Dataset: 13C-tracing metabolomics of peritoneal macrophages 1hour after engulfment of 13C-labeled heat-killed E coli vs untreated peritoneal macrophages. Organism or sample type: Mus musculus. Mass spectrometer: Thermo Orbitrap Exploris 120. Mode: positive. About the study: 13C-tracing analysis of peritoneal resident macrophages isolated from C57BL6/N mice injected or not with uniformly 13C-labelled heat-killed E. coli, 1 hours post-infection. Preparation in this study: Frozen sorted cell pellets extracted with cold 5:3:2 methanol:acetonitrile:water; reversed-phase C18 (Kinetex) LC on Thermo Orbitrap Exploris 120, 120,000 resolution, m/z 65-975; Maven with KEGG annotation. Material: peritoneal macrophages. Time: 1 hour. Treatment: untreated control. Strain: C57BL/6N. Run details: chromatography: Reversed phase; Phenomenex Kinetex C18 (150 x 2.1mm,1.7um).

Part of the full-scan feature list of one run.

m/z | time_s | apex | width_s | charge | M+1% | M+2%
137.038 | 226 | 6.8e5 | 6 | - | - | -
443.758 | 226 | 5.7e5 | 4 | - | - | -
407.848 | 226 | 4.5e5 | 1 | - | - | -
414.254 | 226 | 3.6e5 | 3 | - | - | -
409.272 | 226 | 3.4e5 | 1 | - | - | -
353.299 | 226 | 2.3e5 | 2 | - | - | -
424.766 | 226 | 6.4e5 | 4 | - | - | -
422.274 | 226 | 6.0e5 | 3 | - | - | -
398.341 | 226 | 5.7e5 | 3 | - | - | -
131.023 | 226 | 5.2e5 | 3 | - | - | -
790.559 | 226 | 4.9e5 | 6 | 1 | 61 | -
433.298 | 226 | 3.8e5 | 6 | 2 | 77 | -
164.994 | 226 | 2.5e5 | 4 | - | - | -
422.743 | 226 | 9.2e5 | 5 | - | - | -
429.213 | 226 | 6.4e5 | 5 | 2 | 63 | -
203.022 | 226 | 6.4e5 | 4 | - | - | -
441.811 | 226 | 4.8e5 | 5 | - | - | -
787.392 | 226 | 4.6e5 | 5 | - | - | -
449.726 | 227 | 7.1e5 | 4 | 2 | 88 | -
471.747 | 227 | 5.6e5 | 4 | - | - | -
398.767 | 227 | 5.1e5 | 2 | - | - | -
77.001 | 227 | 4.4e5 | 5 | - | - | -
98.016 | 227 | 4.4e5 | 3 | - | - | -
408.727 | 227 | 3.7e5 | 5 | - | - | -
385.333 | 227 | 3.4e5 | 2 | - | - | -
432.764 | 227 | 3.3e5 | 3 | - | - | -
392.756 | 227 | 2.8e5 | 5 | - | - | -
378.243 | 227 | 6.1e5 | 4 | - | - | -
169.977 | 227 | 6.1e5 | 4 | - | - | -
425.268 | 227 | 5.0e5 | 4 | - | - | -
420.290 | 227 | 4.5e5 | 2 | - | - | -
484.268 | 227 | 3.8e5 | 5 | - | - | -
155.975 | 227 | 3.2e5 | 8 | - | - | -
234.460 | 227 | 3.2e5 | 5 | - | - | -
420.277 | 227 | 3.2e5 | 5 | - | - | -
132.975 | 227 | 3.1e5 | 4 | - | - | -
78.501 | 227 | 2.7e5 | 2 | - | - | -
161.995 | 227 | 2.3e5 | 7 | - | - | -
200.000 | 227 | 1.2e6 | 7 | - | - | -
83.061 | 227 | 8.6e5 | 1 | - | - | -
107.020 | 227 | 6.9e5 | 8 | - | - | -
139.041 | 227 | 6.9e5 | 6 | - | - | -
445.735 | 227 | 6.7e5 | 4 | - | - | -
379.250 | 227 | 6.5e5 | 5 | 2 | 78 | -
89.003 | 227 | 3.7e5 | 1 | - | - | -
466.705 | 227 | 3.7e5 | 5 | - | - | -
427.298 | 227 | 3.5e5 | 4 | - | - | -
201.991 | 227 | 3.4e5 | 4 | - | - | -
80.037 | 227 | 2.5e5 | 3 | - | - | -
481.222 | 227 | 2.4e5 | 3 | - | - | -
701.560 | 227 | 1.8e5 | 1 | - | - | -
172.006 | 227 | 1.0e6 | 8 | - | - | -
129.536 | 227 | 7.0e5 | 7 | - | - | -
443.256 | 227 | 6.9e5 | 5 | 1 | 44 | -
119.029 | 227 | 6.7e5 | 2 | - | - | -
165.983 | 227 | 5.9e5 | 8 | - | - | -
288.889 | 227 | 4.0e5 | 5 | - | - | -
133.033 | 227 | 3.6e5 | 3 | - | - | -
455.827 | 227 | 2.7e5 | 2 | - | - | -
183.982 | 228 | 8.1e5 | 5 | - | - | -
303.904 | 228 | 6.1e5 | 4 | - | - | -
423.245 | 228 | 5.0e5 | 2 | - | - | -
105.520 | 228 | 5.0e5 | 5 | - | - | -
181.993 | 228 | 4.6e5 | 7 | - | - | -
272.914 | 228 | 4.4e5 | 2 | - | - | -
157.006 | 228 | 3.6e5 | 2 | - | - | -
479.714 | 228 | 3.1e5 | 5 | - | - | -
118.017 | 228 | 3.0e5 | 3 | - | - | -
484.770 | 228 | 3.0e5 | 3 | - | - | -
493.729 | 228 | 2.7e5 | 3 | - | - | -
175.492 | 228 | 7.3e5 | 6 | - | - | -
129.979 | 228 | 5.1e5 | 4 | - | - | -
313.929 | 228 | 4.9e5 | 2 | - | - | -
137.000 | 228 | 3.1e5 | 3 | - | - | -
125.536 | 228 | 2.6e5 | 5 | - | - | -
114.964 | 228 | 1.1e6 | 7 | - | - | -
97.969 | 228 | 8.3e5 | 6 | - | - | -
117.025 | 228 | 4.7e5 | 4 | - | - | -
122.964 | 228 | 4.4e5 | 8 | - | - | -
72.937 | 228 | 3.9e5 | 5 | - | - | -
177.979 | 228 | 3.7e5 | 4 | - | - | -
96.961 | 228 | 3.5e5 | 7 | - | - | -
100.932 | 228 | 3.3e5 | 7 | - | - | -
505.749 | 228 | 3.3e5 | 4 | - | - | -
166.004 | 228 | 2.1e5 | 5 | - | - | -
137.988 | 228 | 1.1e6 | 7 | - | - | -
246.862 | 228 | 9.0e5 | 5 | - | - | -
199.975 | 228 | 8.1e5 | 1 | - | - | -
98.016 | 228 | 7.1e5 | 3 | - | - | -
320.884 | 228 | 4.2e5 | 3 | - | - | -
119.516 | 228 | 4.0e5 | 6 | - | - | -
101.012 | 228 | 3.4e5 | 1 | - | - | -
149.940 | 228 | 2.7e5 | 5 | - | - | -
215.980 | 228 | 1.9e5 | 2 | - | - | -
104.031 | 228 | 1.9e5 | 1 | - | - | -
112.528 | 229 | 9.8e5 | 7 | - | - | -
157.974 | 229 | 8.4e5 | 6 | - | - | -
107.518 | 229 | 7.9e5 | 2 | - | - | -
277.860 | 229 | 6.3e5 | 3 | - | - | -
117.530 | 229 | 6.2e5 | 3 | - | - | -
